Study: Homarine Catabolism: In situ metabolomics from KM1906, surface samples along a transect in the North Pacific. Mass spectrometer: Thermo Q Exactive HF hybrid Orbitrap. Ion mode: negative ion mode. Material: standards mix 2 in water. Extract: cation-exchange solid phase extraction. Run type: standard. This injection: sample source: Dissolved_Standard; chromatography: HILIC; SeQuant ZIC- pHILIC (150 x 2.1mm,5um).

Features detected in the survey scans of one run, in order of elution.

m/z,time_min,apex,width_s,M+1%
227.015,8.73,1.1e5,55,-
227.057,8.73,9.2e4,11,-
111.019,8.74,7.2e4,7,-
105.045,8.76,9.2e4,10,-
178.015,8.77,1.4e5,18,-
311.989,8.77,1.4e5,10,-
212.235,8.79,2.5e5,7,-
277.053,8.79,1.0e5,9,-
320.048,8.79,8.3e4,13,-
78.966,8.79,8.1e4,23,-
115.003,8.79,6.5e4,7,-
167.057,8.79,6.5e4,6,-
211.912,8.80,3.5e5,5,-
299.035,8.80,1.8e5,13,-
212.240,8.80,1.5e5,8,-
188.092,8.82,5.2e4,5,-
137.023,8.82,5.2e4,6,-
123.952,8.83,3.9e4,7,-
235.121,8.86,1.2e5,24,-
157.005,8.89,2.1e5,19,-
316.014,8.89,1.9e5,11,-
82.040,8.89,1.7e5,20,-
171.067,8.89,9.8e4,18,-
243.987,8.89,8.9e4,15,-
132.056,8.91,3.0e5,12,-
163.062,8.91,2.1e5,6,-
138.066,8.91,1.2e5,13,-
136.990,8.91,1.1e5,19,-
146.096,8.91,7.5e4,5,-
333.970,8.91,5.6e4,8,-
176.983,8.92,3.1e5,18,-
79.956,8.92,1.9e5,25,-
216.976,8.92,1.7e5,13,-
294.032,8.92,9.7e4,10,-
167.057,8.92,4.9e4,4,-
328.967,8.94,2.3e5,18,-
406.944,8.94,1.3e5,8,-
212.015,8.94,1.2e5,6,-
82.960,8.94,5.7e4,15,-
61.001,8.95,3.4e5,30,-
332.993,8.95,1.6e5,11,-
156.001,8.95,1.4e5,16,-
282.948,8.95,9.0e4,19,-
111.019,8.95,6.6e4,11,-
86.024,8.97,1.1e5,14,-
283.980,8.97,7.5e4,16,-
284.268,8.97,6.7e4,27,-
82.029,8.98,1.9e5,9,-
68.013,8.98,1.8e5,9,-
136.051,8.98,1.8e5,6,-
111.055,8.98,1.1e5,17,-
95.024,8.98,1.0e5,16,-
215.083,9.00,7.1e4,11,-
337.996,9.00,6.1e4,5,-
63.961,9.00,5.2e4,11,-
123.973,9.00,4.5e4,7,-
91.980,9.01,4.9e4,6,-
145.051,9.03,2.3e5,6,-
65.013,9.03,2.2e5,7,-
81.045,9.03,1.1e5,19,-
61.027,9.03,5.8e4,20,-
460.076,9.06,7.5e4,11,-
438.094,9.06,7.4e4,9,-
116.047,9.08,1.5e5,10,-
289.093,9.09,2.1e5,17,-
93.019,9.11,6.6e4,11,-
82.960,9.14,8.5e4,28,-
215.081,9.14,5.3e4,8,-
284.089,9.15,7.5e4,6,-
146.024,9.15,6.2e4,6,-
219.175,9.17,5.7e4,11,-
91.029,9.19,3.5e5,5,-
120.056,9.19,3.0e5,5,-
159.066,9.19,1.7e5,3,-
195.906,9.19,1.2e5,27,-
272.884,9.19,8.5e4,25,-
99.019,9.19,7.1e4,9,-
156.954,9.20,9.3e4,25,-
112.998,9.22,7.8e4,28,-
61.037,9.22,7.2e4,7,-
87.008,9.22,6.8e4,23,-
124.044,9.22,5.9e4,10,-
338.019,9.22,5.5e4,5,-
134.972,9.23,1.8e5,21,-
115.003,9.23,6.9e4,9,-
212.017,9.25,1.9e5,73,-
587.158,9.25,1.4e5,11,-
150.041,9.25,1.1e5,24,-
234.932,9.25,1.0e5,20,-
137.023,9.25,8.1e4,11,-
135.035,9.25,7.5e4,50,-
206.046,9.25,6.7e4,11,-
63.961,9.25,6.5e4,23,-
344.059,9.26,3.0e5,17,-
565.176,9.26,2.4e5,10,-
366.067,9.26,1.8e5,11,-
609.140,9.26,9.2e4,13,-
167.057,9.26,8.0e4,26,-
172.023,9.26,4.9e4,12,-
194.939,9.28,3.1e5,22,-
119.034,9.28,2.2e5,22,-
410.031,9.28,1.6e5,12,-
292.892,9.28,8.3e4,15,-
103.028,9.28,5.1e4,14,-
107.043,9.28,4.0e4,5,-
122.966,9.29,1.5e5,26,-
145.051,9.29,1.1e5,5,-
166.957,9.29,1.0e5,48,-
222.915,9.29,7.1e4,19,-
148.051,9.29,6.0e4,5,-
162.959,9.31,2.0e5,27,-
310.902,9.31,1.4e5,22,-
233.924,9.31,9.8e4,20,-
336.899,9.31,6.3e4,27,-
215.083,9.31,5.7e4,15,-
142.050,9.31,5.2e4,13,-
228.932,9.32,1.4e5,31,-
130.040,9.32,8.3e4,7,-
219.175,9.32,6.0e4,5,-
188.939,9.34,1.5e5,29,-
300.904,9.34,6.5e4,7,-
61.037,9.37,5.5e4,6,-
208.934,9.39,1.6e5,11,-
446.141,9.39,1.2e5,9,-
287.078,9.39,9.1e4,15,-
210.932,9.39,6.8e4,11,-
115.075,9.42,2.6e5,13,-
258.056,9.42,2.1e5,20,-
96.969,9.42,9.5e4,39,-
138.019,9.42,9.5e4,38,-
129.055,9.42,8.7e4,26,-
320.048,9.43,7.5e4,10,-
199.025,9.43,6.7e4,12,-
132.056,9.45,3.5e5,5,-
91.029,9.45,3.2e5,6,-
92.024,9.45,1.8e5,9,-
145.051,9.45,1.8e5,6,-
123.055,9.45,1.3e5,8,-
82.029,9.45,1.2e5,11,-
86.024,9.46,1.1e5,11,-
212.240,9.48,1.3e5,12,-
337.015,9.48,1.1e5,5,-
146.097,9.48,8.7e4,91,-
411.088,9.48,7.7e4,13,-
252.085,9.49,2.0e5,14,-
117.055,9.49,8.1e4,15,-
257.063,9.49,5.7e4,10,-
367.172,9.50,7.4e4,13,-
137.023,9.50,6.2e4,11,-
61.998,9.52,2.7e5,685,-
215.082,9.52,8.1e4,6,-
61.001,9.54,3.0e5,15,-
225.049,9.54,1.6e5,23,-
345.116,9.54,8.8e4,18,-
416.142,9.54,6.9e4,7,-
284.268,9.54,6.6e4,9,-
150.001,9.54,6.0e4,10,-
358.996,9.54,5.6e4,11,-
88.003,9.54,5.5e4,23,-
83.013,9.54,5.0e4,5,-
203.041,9.55,2.9e5,21,-
186.113,9.55,2.7e5,13,-
142.086,9.55,2.1e5,12,-
114.547,9.57,8.3e4,4,-
124.021,9.57,4.7e4,10,-
211.912,9.58,2.5e5,9,-
163.048,9.58,8.5e4,18,-
469.179,9.58,8.4e4,9,-
74.024,9.58,5.2e4,15,-
306.127,9.59,1.2e5,17,-
226.045,9.59,1.1e5,20,-
142.063,9.59,8.9e4,13,-
87.008,9.59,6.6e4,10,-
212.130,9.61,1.4e5,14,-
269.013,9.61,8.5e4,21,-
393.010,9.61,8.4e4,11,-
352.155,9.61,8.4e4,15,-
143.070,9.62,9.5e4,18,-
565.236,9.64,3.1e5,10,28
171.138,9.64,9.3e4,29,-
77.968,9.64,8.8e4,50,-
206.163,9.64,7.4e4,12,-
86.024,9.65,5.3e4,6,-
459.139,9.67,5.8e4,5,-
78.966,9.70,7.7e4,16,-
310.902,9.70,7.2e4,9,-
375.108,9.74,1.3e5,12,-
405.151,9.74,6.5e4,10,-
117.055,9.74,4.6e4,6,-
175.999,9.76,2.1e5,23,-
202.072,9.76,1.6e5,18,-
150.066,9.76,7.2e4,8,-
165.040,9.76,4.4e4,6,-
304.104,9.78,3.1e5,18,-
456.101,9.78,3.1e5,22,-
212.236,9.78,2.6e5,5,-
90.970,9.78,2.1e5,58,-
132.056,9.78,1.6e5,14,-
118.040,9.78,5.2e4,6,-
287.078,9.79,1.6e5,13,-
